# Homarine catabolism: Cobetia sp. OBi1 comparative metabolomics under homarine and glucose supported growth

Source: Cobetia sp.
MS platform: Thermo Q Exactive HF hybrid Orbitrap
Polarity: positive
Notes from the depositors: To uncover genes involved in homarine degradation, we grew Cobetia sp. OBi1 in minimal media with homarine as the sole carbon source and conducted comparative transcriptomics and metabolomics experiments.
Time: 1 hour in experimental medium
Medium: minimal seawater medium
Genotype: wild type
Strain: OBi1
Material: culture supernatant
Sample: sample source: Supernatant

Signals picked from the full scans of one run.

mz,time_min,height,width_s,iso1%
121.040,7.58,3.2e4,24,-
148.097,7.59,1.1e5,19,-
343.173,7.59,7.5e4,62,-
105.045,7.59,6.1e4,6,-
224.100,7.59,5.7e4,37,-
207.124,7.59,2.7e4,17,-
680.481,7.59,2.7e4,76,-
189.114,7.59,2.7e4,56,-
196.081,7.59,2.0e4,7,-
198.186,7.59,1.7e4,7,-
177.114,7.59,1.7e4,13,-
97.065,7.61,2.4e4,15,-
60.058,7.62,9.5e4,16,-
247.166,7.62,2.8e4,28,-
96.056,7.65,9.9e4,8,-
120.056,7.65,6.6e4,5,-
85.052,7.65,6.0e4,10,-
113.046,7.65,3.9e4,43,-
114.067,7.65,3.7e4,47,-
97.051,7.65,3.3e4,15,-
133.063,7.65,3.1e4,8,-
134.097,7.65,2.8e4,11,-
140.127,7.65,2.7e4,24,-
84.045,7.65,2.3e4,30,-
220.119,7.65,2.3e4,22,-
102.034,7.65,2.3e4,6,-
180.102,7.65,1.9e4,8,-
199.049,7.65,1.9e4,11,-
97.040,7.67,6.9e4,15,-
138.066,7.67,3.5e4,11,-
94.046,7.67,2.5e4,26,-
85.040,7.67,2.4e4,24,-
187.087,7.67,2.3e4,10,-
106.066,7.67,2.3e4,4,-
139.061,7.67,2.0e4,8,-
185.069,7.68,8.5e4,21,-
166.050,7.68,5.6e4,28,-
101.080,7.68,2.5e4,16,-
162.103,7.68,1.7e4,10,-
138.137,7.70,6.5e4,20,-
